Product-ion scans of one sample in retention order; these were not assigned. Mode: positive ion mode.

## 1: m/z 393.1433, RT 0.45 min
[157.017|999 158.022|46 175.028|775 176.033|28 193.038|337 239.059|26 257.070|341 258.072|28 275.080|321 293.089|26]

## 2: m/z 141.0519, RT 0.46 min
[70.995|32 80.050|60 91.054|27 98.004|31 112.021|287 113.029|999 126.037|213]

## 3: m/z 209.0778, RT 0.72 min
[89.039|30 107.049|37 116.048|96 128.050|25 134.059|50 144.044|730 145.046|78 148.040|158 162.054|999 163.058|142]

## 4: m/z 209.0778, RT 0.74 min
[89.039|23 116.050|118 120.044|24 134.060|62 144.044|709 145.048|71 148.039|190 162.054|999 163.058|91]

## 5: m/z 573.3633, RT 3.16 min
[133.100|28 151.113|30 173.132|30 175.115|52 179.106|59 187.148|39 193.123|119 203.142|47 205.160|37 215.143|49 221.154|41 233.153|242 234.157|49 251.165|254 252.167|28 269.174|999 270.179|166 285.129|40]

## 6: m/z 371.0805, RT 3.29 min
[123.083|28 161.025|29 162.058|50 181.081|28 187.007|440 188.009|35 195.035|34 205.016|840 206.021|99 207.008|29 209.076|62 223.028|999 224.031|74 241.038|452 243.038|28 321.071|139 369.155|24 369.181|30]

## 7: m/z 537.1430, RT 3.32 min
[133.065|139 187.006|87 205.017|660 205.047|133 206.021|122 223.027|999 237.112|97 241.037|811 253.068|93 267.119|158 277.102|94 279.118|72 295.114|85 309.129|82 309.171|88 311.149|74 371.077|287 389.092|219]

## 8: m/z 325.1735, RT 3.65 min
[124.075|71 126.091|41 136.075|397 137.079|36 164.070|999 165.073|83 182.081|112]

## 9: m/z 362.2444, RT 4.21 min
[83.085|33 122.096|29 126.092|53 160.113|206 161.118|43 168.103|38 182.117|61 194.117|119 206.117|76 207.121|32 208.132|64 220.133|999 221.137|161 235.145|32 237.160|90 285.195|52 293.185|27 345.216|86]

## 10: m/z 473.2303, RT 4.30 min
[121.062|87 123.042|166 137.057|100 145.133|397 168.112|122 179.034|999 180.036|96 181.086|116 182.093|70 197.079|157 209.080|195 255.123|126 267.118|130 325.162|169 329.100|377 341.157|89 347.172|131 430.220|156]

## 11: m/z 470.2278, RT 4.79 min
[97.066|33 105.068|33 123.041|74 123.079|33 137.060|59 193.082|49 197.079|44 209.078|122 237.109|60 253.106|42 267.117|41 281.129|45 283.117|53 317.148|36 345.143|999 346.148|203 347.154|53 468.305|65]

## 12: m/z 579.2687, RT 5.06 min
[126.090|49 133.065|30 209.077|52 267.121|33 304.119|111 316.119|168 317.120|30 429.202|44 436.175|999 437.179|249 438.179|52 454.186|324 455.191|100 561.261|210 562.267|63 563.263|32 577.331|38 579.271|181]

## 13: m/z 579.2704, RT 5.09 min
[113.058|56 115.074|65 123.042|103 126.092|72 137.056|50 239.129|51 295.150|65 304.119|75 316.120|166 436.175|999 437.175|259 438.177|53 454.187|339 455.190|71 561.260|169 562.260|85 577.284|55 579.263|177]

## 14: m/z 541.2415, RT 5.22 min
[123.040|176 153.089|135 181.083|234 197.078|173 209.079|272 223.094|139 237.111|168 255.124|150 267.118|151 295.112|132 295.151|231 323.148|129 439.298|192 457.308|193 481.218|203 487.317|258 523.339|143 541.244|999]

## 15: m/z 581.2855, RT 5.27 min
[133.065|107 139.039|80 151.039|499 152.042|47 168.101|285 169.105|33 180.101|148 204.134|35 271.096|999 272.100|180 273.103|43 289.106|483 290.112|83 293.186|149 454.188|29 560.409|51 579.264|34 579.409|37]

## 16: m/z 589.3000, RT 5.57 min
[123.041|115 132.080|85 134.097|54 137.057|99 181.085|93 197.079|78 209.079|56 239.154|57 255.117|75 255.150|79 257.165|270 343.166|122 344.173|70 345.145|999 346.149|177 464.219|84 558.014|64 587.295|51]

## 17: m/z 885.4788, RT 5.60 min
[229.086|23 283.136|23 361.217|32 379.227|36 380.230|21 389.212|165 390.214|60 407.222|259 408.224|65 425.232|142 426.238|33 443.243|999 444.247|306 445.247|50]

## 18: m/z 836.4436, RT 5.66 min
[123.041|175 181.084|150 193.083|124 195.100|110 197.080|139 209.081|131 269.138|110 388.188|399 414.169|146 415.187|114 443.220|111 533.242|554 704.408|116 782.416|939 783.414|682 818.434|123 833.448|128 836.442|999]

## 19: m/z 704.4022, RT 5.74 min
[72.082|53 129.102|194 146.059|439 222.185|181 245.128|87 250.180|70 274.154|99 290.151|83 293.152|54 310.176|619 311.178|102 336.156|284 395.233|166 410.206|82 455.229|515 456.233|110 702.382|84 704.402|999]

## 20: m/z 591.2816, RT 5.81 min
[118.065|24 124.075|32 146.060|149 180.102|999 180.138|49 181.105|29 203.081|84 208.133|37 236.107|36 265.085|28 282.112|50 293.128|29 303.170|346 304.174|27 305.185|25 327.133|32 345.181|34 470.265|67]

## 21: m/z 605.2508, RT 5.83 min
[123.041|124 123.081|80 137.057|113 177.056|82 181.083|110 183.060|67 195.099|76 197.077|124 209.075|84 329.156|88 330.098|639 331.100|95 343.171|65 480.166|999 481.170|319 482.163|63 603.277|307 605.248|164]

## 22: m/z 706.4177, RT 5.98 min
[84.080|52 123.041|70 129.101|91 146.059|294 224.202|150 245.128|93 252.196|77 274.156|118 290.149|88 293.151|59 310.176|523 311.179|110 336.156|202 397.248|160 455.229|354 456.232|106 704.402|65 706.416|999]

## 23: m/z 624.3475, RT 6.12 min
[393.970|26 455.988|22 475.993|24 477.990|47 540.006|120 558.017|37 622.029|999]

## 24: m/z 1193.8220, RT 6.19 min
[411.251|20 413.266|999 414.270|254 415.273|37 803.542|126 804.546|81 805.546|28]

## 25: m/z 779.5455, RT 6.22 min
[245.154|33 309.258|534 310.260|132 325.253|250 326.257|64 327.267|39 337.253|203 338.257|49 353.247|108 355.263|822 356.266|213 371.258|626 372.261|161 373.273|999 374.277|245 389.268|90 391.284|388 392.288|91]

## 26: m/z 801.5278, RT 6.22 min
[355.263|34 373.274|63 391.284|73 409.251|21 411.251|842 412.254|241 413.266|999 414.270|250 415.272|34 431.277|25]

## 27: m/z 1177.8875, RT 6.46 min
[339.269|67 357.280|999 358.283|300 359.286|38 375.290|210 376.293|56 393.300|25 767.583|35 785.593|188 786.597|102 787.600|27]

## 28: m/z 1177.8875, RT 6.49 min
[339.269|60 357.279|999 358.282|270 359.285|33 375.290|175 376.293|47 767.582|26 785.593|125 786.596|67]

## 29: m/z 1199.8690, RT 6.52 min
[413.267|219 414.271|70 415.283|999 416.285|247 417.288|38 433.293|134 434.296|29 807.575|171 808.578|80 809.575|27]

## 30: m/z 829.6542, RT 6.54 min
[123.042|51 197.078|66 215.179|61 243.210|54 299.258|267 337.254|52 339.265|88 355.263|76 357.279|999 358.282|268 365.320|160 373.275|65 383.331|875 384.334|253 385.342|54 401.341|474 402.343|120 440.278|157]

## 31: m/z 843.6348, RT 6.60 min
[123.040|82 123.080|61 137.058|62 195.099|60 197.080|65 237.109|62 255.123|74 311.147|59 357.278|106 395.292|69 397.311|999 398.312|325 399.314|52 413.305|91 414.303|53 415.321|495 416.327|180 455.223|59]

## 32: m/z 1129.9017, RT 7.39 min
[149.132|22 163.148|24 169.122|24 177.163|21 195.138|27 209.154|23 223.169|24 245.226|22 249.185|25 263.200|23 323.273|42 341.284|131 342.288|35 359.294|999 360.298|263 361.301|32]

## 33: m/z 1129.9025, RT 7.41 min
[149.132|31 163.148|27 169.122|24 177.163|25 195.138|33 209.154|26 223.169|26 245.226|26 249.186|28 263.201|29 323.274|49 341.284|147 342.288|36 359.295|999 360.298|266 361.301|32]

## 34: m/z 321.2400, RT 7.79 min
[67.052|55 95.085|57 97.064|61 121.101|117 123.080|135 123.117|91 135.116|95 137.096|97 147.118|129 151.111|108 159.118|53 165.090|83 175.148|59 191.066|101 209.079|142 263.161|70 319.186|71 321.239|999]

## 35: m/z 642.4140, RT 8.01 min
[122.059|118 123.041|90 137.057|64 147.117|71 158.082|52 195.100|61 197.077|54 209.078|68 220.037|999 221.040|63 238.047|209 256.057|101 274.069|225 313.161|48 329.158|58 341.155|50 369.351|189 370.353|77]

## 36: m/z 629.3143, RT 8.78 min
[123.041|999 123.079|293 137.056|569 139.074|316 177.088|262 181.082|472 183.063|261 195.098|350 197.077|445 209.080|382 223.093|393 253.105|352 255.122|276 313.162|375 323.143|291 325.161|312 329.157|601 341.156|302]

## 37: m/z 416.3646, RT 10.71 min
[122.072|36 123.080|48 150.067|243 151.075|999 152.080|141 163.075|20 164.083|37 177.090|45 191.106|226 192.110|28 205.123|21 416.364|278]

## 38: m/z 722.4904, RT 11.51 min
[123.081|45 329.155|30 439.204|166 440.207|51 495.267|837 496.270|311 497.274|45 551.328|999 552.332|348 553.336|65 607.391|818 608.395|327 609.395|57 663.454|617 664.456|266 665.458|60 685.436|167 686.444|39]

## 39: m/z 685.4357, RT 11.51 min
[97.065|30 123.043|43 123.080|55 124.087|45 137.056|56 197.079|45 209.080|34 223.095|41 255.120|56 267.119|33 313.164|39 325.160|39 329.157|70 369.190|38 381.187|31 385.184|35 387.202|32 685.435|999]

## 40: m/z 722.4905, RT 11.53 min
[123.040|26 383.140|30 439.203|158 440.207|51 495.266|770 496.270|262 497.274|43 551.328|999 552.333|351 553.335|69 607.390|857 608.395|346 609.396|70 663.453|505 664.456|264 665.458|68 685.438|170 686.440|31]

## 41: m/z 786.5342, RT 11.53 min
[122.096|35 123.041|30 123.082|27 124.086|999 125.060|28 125.090|91 439.202|53 495.266|316 496.272|96 551.328|403 552.332|152 553.339|35 607.390|475 608.395|192 609.398|42 663.454|372 664.457|162 665.463|35]

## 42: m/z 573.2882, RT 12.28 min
[123.041|804 137.057|394 181.083|641 183.063|347 195.101|381 197.078|427 209.079|419 211.093|242 223.094|335 237.109|352 251.128|268 255.119|581 267.122|227 295.152|242 311.148|233 313.160|364 329.155|999 571.467|218]

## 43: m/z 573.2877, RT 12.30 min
[123.041|999 137.058|419 181.082|840 183.063|415 193.082|339 195.098|320 197.076|491 209.077|500 237.110|378 239.088|254 255.120|838 256.124|253 267.122|347 293.134|260 311.147|363 313.163|557 325.161|339 329.156|829]

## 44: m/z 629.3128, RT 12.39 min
[123.041|468 137.056|326 181.083|250 183.062|231 193.084|255 195.098|278 197.079|292 209.077|316 235.132|181 237.110|330 255.120|472 267.120|194 311.148|204 313.161|266 323.145|286 325.162|252 329.157|999 341.157|414]

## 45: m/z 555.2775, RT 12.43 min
[123.041|999 137.057|468 177.086|336 179.069|370 181.083|903 193.083|402 195.099|544 209.079|426 223.094|579 237.111|668 251.126|470 255.121|544 267.121|446 295.150|353 309.130|331 309.166|348 311.147|362 313.163|396]

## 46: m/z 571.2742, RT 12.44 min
[123.041|927 137.056|579 179.104|270 181.083|657 183.063|483 195.100|425 197.078|545 209.079|533 223.093|413 237.110|671 251.125|375 253.103|278 255.121|999 267.121|403 313.159|383 323.149|283 329.157|842 569.288|274]

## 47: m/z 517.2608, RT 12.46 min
[123.041|999 137.057|604 177.087|168 181.084|528 183.061|229 195.100|237 197.078|507 209.080|385 237.109|235 251.123|280 253.139|166 255.120|683 271.117|286 313.162|199 459.345|173 515.357|261 515.445|263 517.262|213]

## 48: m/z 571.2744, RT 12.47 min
[123.041|796 137.056|460 165.052|309 181.083|755 183.063|368 195.097|447 197.078|428 209.079|280 223.094|348 237.108|552 251.122|237 255.121|456 267.120|307 309.168|249 311.148|252 313.165|406 327.141|238 329.157|999]

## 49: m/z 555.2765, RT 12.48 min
[123.041|999 137.057|646 181.084|944 183.063|360 193.081|282 195.098|563 197.078|539 209.077|462 211.095|286 237.109|706 251.124|566 255.118|388 279.119|380 295.152|376 309.166|292 313.162|517 329.156|307 553.291|370]

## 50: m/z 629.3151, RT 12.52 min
[123.041|613 137.057|516 181.082|356 183.063|208 195.099|233 197.078|395 209.078|378 237.109|237 253.105|192 255.121|421 295.148|243 311.149|204 313.162|407 323.145|394 325.162|251 327.177|189 329.157|999 341.157|372]

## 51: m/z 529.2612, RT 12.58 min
[123.041|999 137.057|449 163.072|228 165.053|236 179.066|231 181.084|580 193.082|320 197.078|566 209.079|675 211.092|224 223.098|234 237.110|376 255.121|460 267.119|424 311.147|289 323.148|224 339.174|228 527.278|242]

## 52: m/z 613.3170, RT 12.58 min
[123.041|641 137.057|429 179.067|340 181.083|380 195.100|455 197.079|333 209.078|396 237.107|404 253.105|296 255.120|454 295.151|325 307.152|298 309.132|341 311.147|451 313.161|430 329.156|999 339.141|275 341.156|346]

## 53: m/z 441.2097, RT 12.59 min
[123.041|999 137.057|259 163.071|298 177.089|403 181.083|683 183.062|377 193.082|380 197.077|373 209.076|372 223.096|465 235.131|297 237.110|604 251.124|262 255.120|568 267.118|343 295.151|244 438.410|666 439.411|342]

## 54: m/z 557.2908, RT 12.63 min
[121.062|302 123.041|999 137.056|280 165.051|320 177.088|334 181.083|626 183.063|288 195.099|521 197.076|296 209.078|523 223.093|353 237.109|456 251.126|312 255.119|574 267.122|315 295.152|372 313.161|331 329.156|454]

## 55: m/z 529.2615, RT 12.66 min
[123.041|999 137.056|503 165.052|284 181.084|524 193.083|413 195.098|478 197.077|546 209.077|433 211.096|267 223.095|380 237.109|274 253.103|337 255.120|566 267.120|440 283.114|311 295.151|294 329.157|359 529.262|278]

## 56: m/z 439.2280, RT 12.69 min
[123.041|999 137.057|275 177.088|299 179.067|331 179.103|332 181.085|400 193.085|545 197.077|263 209.079|684 223.093|449 237.109|392 251.125|335 255.119|558 267.122|359 295.151|307 307.151|337 437.214|396 439.226|363]

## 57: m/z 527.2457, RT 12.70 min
[123.041|999 179.068|323 181.083|730 193.084|371 195.100|630 197.077|331 209.078|863 211.097|264 221.114|310 223.093|604 237.109|628 251.124|280 265.103|283 267.120|419 283.116|262 295.152|400 311.147|310 329.160|300]

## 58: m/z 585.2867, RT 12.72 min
[123.041|785 137.057|623 181.083|603 183.062|287 195.099|448 197.077|369 209.078|704 211.094|375 223.093|344 237.108|336 253.141|276 255.119|702 267.121|336 295.152|278 313.163|386 323.147|318 329.156|999 341.156|311]

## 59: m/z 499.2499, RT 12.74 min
[123.041|999 137.056|360 177.088|432 181.084|860 183.062|339 193.082|304 195.099|561 197.079|544 209.079|555 223.094|375 235.130|367 237.109|475 253.103|290 255.121|605 267.120|337 295.152|381 309.165|350 499.249|453]

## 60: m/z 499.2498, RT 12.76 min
[123.041|999 137.056|449 179.068|293 181.084|582 193.081|298 195.099|508 197.080|318 209.077|391 223.094|370 235.130|365 237.110|467 251.091|354 251.126|329 253.106|284 255.119|715 267.121|253 295.151|496 499.252|269]

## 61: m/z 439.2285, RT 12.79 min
[121.062|482 123.041|999 137.056|416 177.089|440 179.068|370 181.084|467 183.062|393 193.086|452 195.099|378 197.079|358 209.080|602 223.094|487 237.109|535 255.117|398 279.119|392 309.134|382 437.219|503 439.228|539]

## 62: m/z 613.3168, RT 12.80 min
[123.041|691 137.057|539 181.083|346 195.099|318 197.079|445 209.078|423 223.093|288 237.108|372 255.120|448 295.153|273 309.130|262 311.148|355 313.164|321 323.147|282 325.160|284 329.158|999 341.157|356 611.307|270]

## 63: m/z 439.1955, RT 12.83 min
[123.042|999 137.057|255 163.073|215 177.088|220 179.067|265 181.084|382 183.063|273 191.067|258 193.085|524 209.078|635 223.094|335 235.130|280 237.111|316 251.124|293 255.120|221 267.121|281 283.116|214 437.215|270]

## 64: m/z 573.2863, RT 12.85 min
[123.041|858 137.057|485 181.083|717 183.062|315 195.098|333 197.078|527 211.093|290 223.093|263 235.129|293 237.109|337 253.105|275 255.121|810 267.119|259 295.153|313 311.147|349 313.162|532 329.158|999 571.471|230]

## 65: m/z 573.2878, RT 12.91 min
[123.041|905 137.057|350 181.083|675 183.065|367 195.098|452 197.079|592 209.077|353 211.093|296 237.110|537 253.140|286 255.120|715 267.121|283 295.150|264 313.163|458 329.157|999 571.290|307 571.472|374 573.290|388]

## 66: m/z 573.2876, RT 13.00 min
[123.041|715 137.056|326 181.083|539 183.064|271 195.098|327 197.078|396 209.079|421 223.093|178 237.110|256 239.090|219 253.140|191 255.121|466 267.121|216 295.153|182 313.162|302 325.163|209 329.157|999 573.290|289]

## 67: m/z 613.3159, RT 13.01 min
[123.040|538 137.057|453 181.083|763 183.063|388 193.083|326 195.100|448 197.078|342 209.078|520 235.130|273 237.110|430 255.120|579 295.151|454 309.165|308 313.160|493 323.145|321 329.157|999 341.158|479 369.188|296]

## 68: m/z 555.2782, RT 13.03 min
[123.042|999 137.056|415 177.088|420 179.067|430 181.084|785 195.099|442 197.078|763 209.078|529 223.093|475 237.109|536 251.126|350 255.120|446 267.118|430 295.114|488 295.151|617 311.148|374 313.163|410 555.274|398]

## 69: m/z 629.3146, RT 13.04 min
[123.041|534 137.056|514 181.083|545 193.084|232 195.099|304 197.077|387 209.079|375 223.095|202 237.109|284 255.120|434 295.150|251 311.146|206 313.164|447 325.161|298 329.157|999 330.159|208 341.158|437 369.186|223]

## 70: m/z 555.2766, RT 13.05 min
[123.041|999 181.084|569 193.084|407 197.078|423 209.078|446 211.093|338 223.095|355 237.110|665 251.124|391 255.119|520 267.120|416 295.114|361 295.152|393 309.132|329 311.146|411 313.161|402 553.299|324 555.283|359]

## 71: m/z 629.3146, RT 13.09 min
[123.041|540 137.057|287 181.084|432 183.063|274 195.100|282 197.077|362 209.078|391 223.095|233 237.110|277 255.121|486 267.121|314 295.152|221 311.146|278 313.161|323 323.146|269 325.161|304 329.158|999 341.158|300]

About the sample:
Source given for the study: Homo sapiens
Mass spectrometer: maXis
Method: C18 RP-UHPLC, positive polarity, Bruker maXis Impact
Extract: ethanol
Study: CIAO C18-LC-MS/MS Positive Polarity
MassIVE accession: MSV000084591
